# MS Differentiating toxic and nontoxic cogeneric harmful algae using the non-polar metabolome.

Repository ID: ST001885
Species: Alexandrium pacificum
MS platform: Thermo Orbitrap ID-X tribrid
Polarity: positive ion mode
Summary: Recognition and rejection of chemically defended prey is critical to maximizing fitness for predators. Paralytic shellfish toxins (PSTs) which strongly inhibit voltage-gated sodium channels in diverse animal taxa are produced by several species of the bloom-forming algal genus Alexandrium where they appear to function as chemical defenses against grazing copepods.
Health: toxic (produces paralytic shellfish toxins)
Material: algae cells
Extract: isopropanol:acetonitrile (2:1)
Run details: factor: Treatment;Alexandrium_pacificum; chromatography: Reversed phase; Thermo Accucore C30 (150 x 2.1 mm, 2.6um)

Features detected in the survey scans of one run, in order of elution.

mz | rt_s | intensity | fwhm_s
1621.429 | 485 | 1.7e6 | 3
1672.448 | 485 | 1.3e6 | 5
985.841 | 485 | 1.0e6 | 3
984.838 | 485 | 1.0e6 | 4
1647.443 | 485 | 9.6e5 | 6
1626.384 | 485 | 9.3e5 | 2
1677.404 | 485 | 6.5e5 | 5
923.847 | 485 | 6.4e5 | 4
1595.413 | 485 | 6.1e5 | 3
550.491 | 485 | 5.9e5 | 3
1792.545 | 485 | 5.3e5 | 3
707.634 | 485 | 1.6e6 | 4
850.786 | 485 | 1.2e6 | 4
724.661 | 485 | 1.1e6 | 4
1733.496 | 485 | 1.0e6 | 4
798.736 | 485 | 7.0e5 | 4
1738.452 | 485 | 6.9e5 | 3
1750.482 | 485 | 6.3e5 | 6
1158.985 | 485 | 6.1e5 | 4
836.771 | 485 | 5.8e5 | 3
797.733 | 486 | 4.3e6 | 4
882.755 | 486 | 4.3e6 | 7
822.755 | 486 | 3.2e6 | 4
1164.916 | 486 | 1.8e6 | 9
808.754 | 486 | 1.4e6 | 5
549.488 | 486 | 8.0e5 | 4
1707.481 | 486 | 6.2e5 | 3
1188.917 | 486 | 3.8e6 | 9
773.663 | 486 | 3.5e6 | 4
1571.413 | 486 | 3.2e6 | 4
1550.353 | 486 | 1.7e6 | 3
1519.382 | 486 | 1.6e6 | 3
1576.369 | 486 | 1.2e6 | 4
523.472 | 486 | 1.1e6 | 3
495.441 | 486 | 8.5e5 | 4
1524.338 | 486 | 7.1e5 | 4
1674.460 | 487 | 8.0e5 | 7
1086.870 | 487 | 6.1e5 | 12
1456.257 | 488 | 1.7e6 | 3
928.776 | 488 | 8.3e5 | 3
